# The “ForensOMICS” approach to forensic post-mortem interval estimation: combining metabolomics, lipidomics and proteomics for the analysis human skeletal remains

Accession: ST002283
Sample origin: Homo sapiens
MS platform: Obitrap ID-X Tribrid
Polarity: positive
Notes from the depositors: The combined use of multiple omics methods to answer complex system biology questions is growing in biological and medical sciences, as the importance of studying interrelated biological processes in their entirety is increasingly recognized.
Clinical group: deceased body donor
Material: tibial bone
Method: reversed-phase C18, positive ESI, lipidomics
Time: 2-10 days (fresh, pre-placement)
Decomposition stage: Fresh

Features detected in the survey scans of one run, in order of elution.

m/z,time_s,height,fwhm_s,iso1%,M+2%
815.393,474,3.8e5,6,-,-
747.405,475,1.2e6,5,45,-
731.490,475,1.2e6,8,57,-
753.422,475,4.9e5,6,-,-
617.513,475,3.6e5,6,-,-
488.359,475,3.2e5,22,-,-
703.230,475,2.8e5,4,-,-
774.540,475,1.0e6,8,32,-
1194.883,476,8.4e5,4,89,48
541.450,476,4.4e5,11,-,-
607.389,477,9.9e5,6,54,-
750.521,477,7.6e5,9,50,-
636.546,477,5.5e5,6,-,-
1199.838,477,4.2e5,5,-,-
443.335,477,3.0e5,6,-,-
713.879,477,2.7e5,5,-,-
759.636,477,2.4e5,4,-,-
648.427,477,4.1e5,8,-,-
702.412,477,3.1e5,5,-,-
771.636,478,5.9e5,5,-,-
724.532,478,4.0e5,3,-,-
848.503,478,4.0e5,9,-,-
407.336,478,2.4e5,3,-,-
963.767,478,4.6e5,12,-,-
701.409,479,6.2e5,10,-,-
560.470,480,1.4e6,6,24,-
537.394,480,4.4e5,3,-,-
469.361,480,4.2e5,59,-,-
519.711,480,3.1e5,7,-,-
639.495,481,4.5e5,6,40,-
534.524,481,3.3e5,5,-,-
552.535,482,5.6e5,5,47,-
662.571,482,5.1e5,7,48,-
578.413,482,3.7e5,25,-,-
773.618,482,3.2e5,18,-,-
492.363,482,2.9e5,19,-,-
596.510,482,2.8e5,8,-,-
811.668,482,2.6e5,3,-,-
964.777,482,6.2e5,5,34,-
585.592,482,3.7e5,5,-,-
757.035,482,2.8e5,15,-,-
710.071,482,2.6e5,7,-,-
990.795,483,7.5e5,6,70,-
962.764,483,5.2e5,15,-,-
636.780,483,5.1e5,17,-,-
894.737,483,3.0e5,11,64,-
668.983,483,2.6e5,31,-,-
537.535,483,1.4e6,6,32,-
738.590,483,4.0e5,6,77,-
612.427,483,3.8e5,20,-,-
865.694,483,2.9e5,8,-,-
549.917,484,1.3e6,61,-,-
582.593,484,1.0e6,6,42,-
548.393,484,9.5e5,26,-,-
549.451,484,7.7e5,5,42,-
749.037,484,6.7e5,5,-,-
848.270,484,5.8e5,4,68,70
364.342,484,4.9e5,57,-,-
519.377,484,3.8e5,6,-,-
735.022,484,3.3e5,13,-,-
453.398,484,3.0e5,70,-,-
836.660,484,2.8e5,6,-,-
506.392,484,2.8e5,5,-,-
465.377,484,2.7e5,15,-,-
680.805,484,2.7e5,20,-,-
877.664,484,2.5e5,9,-,-
572.432,485,6.5e5,29,-,-
534.052,485,5.6e5,9,-,-
553.724,485,4.0e5,34,-,-
640.534,485,3.7e5,14,-,-
864.690,486,4.7e5,6,-,-
925.708,486,4.2e5,13,74,-
491.876,486,4.0e5,25,-,-
448.338,486,3.0e5,6,-,-
470.852,486,2.8e5,11,-,-
920.753,486,8.1e5,14,58,-
949.787,486,6.0e5,15,-,-
684.559,486,5.8e5,10,53,-
905.694,486,4.7e5,27,-,-
767.611,486,4.4e5,6,75,-
690.996,486,3.0e5,18,-,-
641.777,486,2.6e5,20,-,-
613.095,486,2.4e5,6,-,-
660.484,487,1.3e6,59,-,-
505.891,487,7.4e5,11,-,-
464.373,487,5.7e5,55,-,-
712.586,487,3.2e5,6,-,-
797.133,487,2.9e5,10,-,-
367.270,487,2.8e5,9,-,-
946.768,487,1.1e6,19,63,-
951.724,487,5.6e5,19,-,-
761.546,487,2.9e5,55,-,-
752.557,488,2.9e5,5,-,-
651.121,489,3.8e5,10,-,-
796.630,489,3.2e5,7,-,-
739.627,489,3.1e5,11,-,-
665.796,489,2.9e5,19,-,-
572.462,489,2.7e5,14,-,-
480.426,489,2.4e5,34,-,-
703.539,490,8.7e5,37,25,-
510.436,490,6.2e5,18,38,-
949.719,490,5.5e5,46,-,-
865.595,490,5.0e5,3,-,-
861.668,490,4.0e5,38,-,-
710.592,490,3.4e5,9,-,-
574.516,490,9.1e5,5,48,-
717.520,490,3.2e5,59,-,-
1175.355,490,3.1e5,3,78,46
750.587,490,2.6e5,5,-,-
1146.325,491,5.1e5,5,103,-
436.363,491,3.3e5,17,-,-
738.623,491,6.4e5,11,-,-
533.717,492,6.9e5,18,-,-
651.455,492,3.3e5,22,-,-
825.654,492,3.0e5,8,-,-
466.410,493,7.4e5,51,32,-
952.728,493,3.6e5,16,-,-
392.337,493,3.0e5,56,-,-
622.540,493,2.9e5,6,-,-
436.400,493,2.8e5,69,-,-
554.392,493,2.5e5,17,-,-
378.358,493,8.3e5,22,-,-
497.424,493,3.3e5,19,-,-
968.164,493,3.0e5,18,-,-
540.534,494,1.3e6,5,34,-
764.639,494,1.2e6,9,55,19
958.804,494,1.1e6,11,67,-
527.904,494,1.0e6,26,-,-
513.888,494,5.5e5,18,-,-
524.374,494,4.4e5,19,-,-
933.792,494,4.4e5,6,-,-
868.685,494,3.6e5,9,85,-
842.669,494,3.5e5,16,-,-
596.507,494,2.9e5,10,-,-
536.403,494,2.8e5,14,-,-
835.619,494,2.7e5,13,-,-
826.154,494,2.6e5,8,-,-
931.776,494,4.5e5,15,-,-
409.372,494,2.6e5,21,-,-
736.608,495,7.1e5,12,-,-
877.728,495,3.2e5,23,-,-
935.729,495,4.9e5,12,70,-
593.088,495,3.7e5,9,-,-
854.672,495,3.3e5,5,45,-
970.718,495,3.1e5,4,-,-
849.601,495,2.4e5,6,-,-
563.737,496,4.1e5,19,-,-
639.495,499,3.5e5,6,46,-
895.620,499,3.1e5,3,-,-
637.114,499,2.6e5,5,-,-
497.388,499,2.4e5,29,-,-
803.662,500,4.8e5,5,54,-
425.312,500,3.3e5,6,-,-
763.627,500,3.2e5,14,-,-
790.654,500,1.3e6,8,46,-
646.468,500,9.6e5,14,-,-
634.540,500,6.9e5,7,41,-
662.566,500,5.1e5,7,46,-
767.578,500,2.7e5,9,-,-
443.336,500,2.5e5,15,-,-
726.637,501,4.2e5,5,48,-
665.511,502,1.1e6,5,-,-
367.336,502,2.6e5,11,-,-
563.464,502,2.5e5,6,-,-
778.618,502,2.5e5,3,-,-
762.623,503,6.9e5,14,-,-
549.487,503,4.0e5,6,-,-
810.643,503,2.6e5,5,-,-
859.102,503,2.5e5,7,-,-
688.586,503,1.4e6,7,47,14
956.788,503,5.6e5,17,-,-
714.602,503,5.6e5,7,48,-
585.528,503,5.1e5,6,-,-
1155.969,503,5.0e5,5,80,33
666.515,503,4.9e5,6,-,-
602.514,503,4.5e5,6,46,-
691.527,503,3.2e5,6,-,-
574.483,503,2.6e5,3,-,-
686.571,504,1.0e6,6,47,-
846.680,504,2.4e5,23,72,-
598.519,504,2.7e5,4,-,-
928.758,505,4.3e5,14,-,-
1181.986,506,7.2e5,4,86,-
592.754,506,5.7e5,6,-,-
636.445,506,3.9e5,30,-,-
713.009,506,3.0e5,67,-,-
872.696,506,2.5e5,3,-,-
816.672,507,1.0e6,9,51,-
788.640,507,5.9e5,9,61,-
554.550,507,3.4e5,5,45,-
640.578,507,3.3e5,11,-,-
598.418,508,2.9e5,9,-,-
677.466,508,2.5e5,7,-,-
524.540,508,6.0e5,5,37,-
631.470,509,5.9e5,9,41,-
754.654,509,2.5e5,5,-,-
864.690,509,2.4e5,9,-,-
608.561,510,2.9e5,4,-,-
683.484,510,2.7e5,6,58,-
598.085,510,2.6e5,14,-,-
639.573,511,1.3e6,10,-,-
754.618,511,1.0e6,5,46,-
584.473,511,1.0e6,59,-,-
712.508,511,9.3e5,56,-,-
369.352,511,8.9e5,14,-,-
822.071,511,7.0e5,14,-,-
780.670,511,5.4e5,6,59,-
519.042,511,4.6e5,8,-,-
593.513,511,4.4e5,8,-,-
666.131,511,4.2e5,5,122,-
629.467,511,4.1e5,35,-,-
967.798,511,3.9e5,35,-,-
792.634,511,3.8e5,7,-,-
585.441,511,3.1e5,41,-,-
524.452,511,2.7e5,34,-,-
527.434,511,1.3e6,149,-,-
857.597,511,1.2e6,40,-,-
721.574,511,1.2e6,11,49,-
948.718,511,1.1e6,14,-,-
782.647,511,1.1e6,6,41,-
1124.823,511,1.0e6,10,-,-
1036.770,511,1.0e6,27,-,-
791.595,511,9.3e5,8,43,-
788.671,511,7.7e5,6,-,-
1052.765,511,6.5e5,6,-,-
1169.852,511,6.4e5,4,31,-
1140.817,511,6.3e5,7,43,-
887.608,511,6.2e5,7,-,-
622.104,511,5.9e5,9,-,-
964.714,511,5.9e5,28,68,-
1009.741,511,5.0e5,6,-,-
1096.792,511,5.0e5,10,62,-
796.664,511,4.5e5,6,-,-
1184.843,511,4.5e5,9,76,-
738.623,511,4.5e5,8,49,-
760.577,511,4.1e5,15,-,-
583.410,511,4.1e5,10,-,-
929.762,511,3.7e5,8,-,-
877.662,511,3.7e5,4,-,-
874.711,511,3.2e5,22,-,-
969.737,511,3.2e5,29,-,-
794.649,511,3.0e5,36,-,-
982.802,511,2.9e5,26,-,-
700.557,511,2.9e5,41,-,-
824.658,511,2.8e5,5,-,-
990.742,511,2.8e5,2,-,-
541.414,511,2.8e5,58,-,-
667.642,511,2.8e5,4,-,-
852.689,511,2.8e5,7,-,-
943.721,511,2.8e5,15,-,-
835.618,511,2.7e5,5,-,-
804.566,511,2.6e5,32,-,-
911.730,511,2.5e5,8,-,-
774.655,511,2.4e5,3,-,-
765.642,512,6.2e5,11,-,-
992.810,512,5.3e5,18,79,-
945.650,512,4.4e5,6,106,-
532.385,512,4.0e5,31,-,-
937.747,512,3.4e5,23,-,-
864.624,512,3.4e5,34,-,-
935.809,512,3.3e5,5,-,-
370.355,512,3.1e5,15,-,-
954.773,512,2.9e5,6,-,-
853.727,512,2.8e5,6,-,-
793.637,512,2.6e5,5,-,-
753.642,512,2.5e5,15,-,-
903.745,512,2.5e5,19,-,-
968.165,512,2.4e5,10,-,-
880.113,513,9.0e5,12,-,-
920.753,513,6.9e5,23,-,-
817.615,513,5.9e5,5,62,-
696.649,513,5.8e5,5,64,-
924.139,513,4.3e5,14,-,-
665.796,513,3.7e5,9,-,-
583.076,513,3.7e5,11,-,-
826.685,513,2.9e5,4,-,-
837.089,513,2.8e5,32,-,-
768.637,513,2.7e5,7,-,-
859.103,513,2.7e5,5,-,-
938.762,514,6.8e5,22,-,-
1125.826,514,5.4e5,12,-,-
676.479,514,5.3e5,5,-,-
756.632,514,4.5e5,7,56,-
888.110,514,4.0e5,7,-,-
1181.038,514,3.1e5,3,-,-
742.633,514,2.7e5,22,-,-
785.589,514,2.4e5,9,-,-
611.608,514,8.2e5,5,35,-
876.727,514,3.4e5,18,-,-
624.236,515,3.7e5,5,-,-
657.485,515,1.0e6,6,-,-
764.639,515,9.7e5,13,-,-
858.601,515,7.1e5,10,-,-
1081.800,515,7.0e5,13,-,-
960.820,515,6.0e5,19,60,-
776.639,515,5.3e5,5,56,-
939.766,515,5.1e5,14,-,-
718.625,515,4.8e5,12,-,-
910.123,515,4.7e5,7,-,-
737.611,515,3.7e5,10,-,-
702.499,515,3.5e5,69,-,-
912.745,515,3.2e5,10,-,-
987.768,515,2.9e5,8,-,-
943.722,515,2.8e5,7,-,-
746.525,515,2.6e5,59,-,-
994.754,515,2.5e5,49,-,-
950.724,515,2.5e5,3,-,-
704.542,515,2.4e5,18,-,-
746.656,516,3.9e5,11,-,-
821.652,516,3.2e5,5,-,-
646.970,516,2.7e5,59,-,-
590.539,516,2.5e5,5,-,-
774.623,516,2.4e5,4,-,-
618.581,519,1.1e6,7,37,-
896.753,519,8.4e5,9,62,-
1134.786,519,7.6e5,6,68,32
843.631,519,7.0e5,6,52,-
806.685,519,6.5e5,6,41,-
805.676,519,4.7e5,9,-,-
925.786,519,4.5e5,10,-,-
954.746,519,4.3e5,6,-,-
779.658,519,4.0e5,14,-,-
922.289,519,3.8e5,4,83,95
901.711,519,3.4e5,9,60,-
940.776,519,3.2e5,20,-,-
480.426,519,2.8e5,13,-,-
476.306,519,2.7e5,53,-,-
600.571,519,2.5e5,8,-,-
834.681,519,1.1e6,6,63,-
574.555,519,6.4e5,4,43,-
534.387,519,3.9e5,16,-,-
483.878,519,3.4e5,12,-,-
795.637,519,3.3e5,4,-,-
892.721,519,3.3e5,28,-,-
422.348,519,3.3e5,40,-,-
803.660,519,2.6e5,11,-,-
392.374,519,2.5e5,44,-,-
806.649,520,1.3e6,6,53,-
660.986,520,4.4e5,22,-,-
673.493,520,3.2e5,43,-,-
924.781,520,1.0e6,16,-,-
408.369,520,6.8e5,58,-,-
480.390,520,3.1e5,34,-,-
968.807,520,2.5e5,14,-,-
506.393,520,2.4e5,6,-,-
927.725,521,1.0e6,16,-,-
964.779,521,8.0e5,31,-,-
966.794,521,6.0e5,32,-,-
820.598,521,5.0e5,18,-,-
554.462,521,3.9e5,31,-,-
895.740,521,2.8e5,13,-,-
986.763,521,2.6e5,32,-,-
1185.847,521,2.4e5,6,-,-
748.621,521,1.2e6,7,51,-
825.684,521,5.5e5,6,59,-
614.547,521,3.5e5,6,-,-
598.418,521,2.8e5,10,-,-
1108.770,522,5.8e5,4,58,-
554.426,522,3.1e5,19,-,-
994.825,522,3.0e5,14,86,-
666.580,522,2.7e5,6,-,-
628.499,523,7.7e5,57,-,-
790.655,523,7.5e5,8,64,-
965.783,523,5.9e5,17,-,-
928.728,523,5.5e5,10,-,-
1037.773,523,5.2e5,16,39,-
800.560,523,4.5e5,18,-,-
829.677,523,3.9e5,7,-,-
568.400,523,3.9e5,26,96,-
830.684,523,3.7e5,11,-,-
626.587,523,2.9e5,4,-,-
635.608,523,2.9e5,3,-,-
612.760,523,2.6e5,25,-,-
673.528,523,2.6e5,57,-,-
968.166,523,2.5e5,3,-,-
423.388,523,2.5e5,30,-,-
644.597,523,9.4e5,9,50,-
828.672,523,3.8e5,5,-,-
607.763,523,3.2e5,8,-,-
963.766,523,2.5e5,31,-,-
726.586,524,3.9e5,5,-,-
662.572,524,8.1e5,7,51,-
778.654,526,7.7e5,14,-,-
975.803,526,7.1e5,24,-,-
726.637,526,4.5e5,16,56,-
597.751,526,4.2e5,8,77,-
579.517,526,4.1e5,4,-,-
622.440,526,4.0e5,19,-,-
690.601,526,3.8e5,17,-,-
722.608,526,3.6e5,6,-,-
466.374,526,3.5e5,34,-,-
854.705,526,3.3e5,11,-,-
598.452,526,3.2e5,46,-,-
751.637,526,3.2e5,10,-,-
492.364,526,3.1e5,18,-,-
1014.795,526,3.1e5,36,-,-
919.741,526,2.9e5,30,-,-
524.415,526,2.8e5,7,-,-
660.516,526,2.6e5,25,-,-
909.715,526,2.5e5,14,-,-
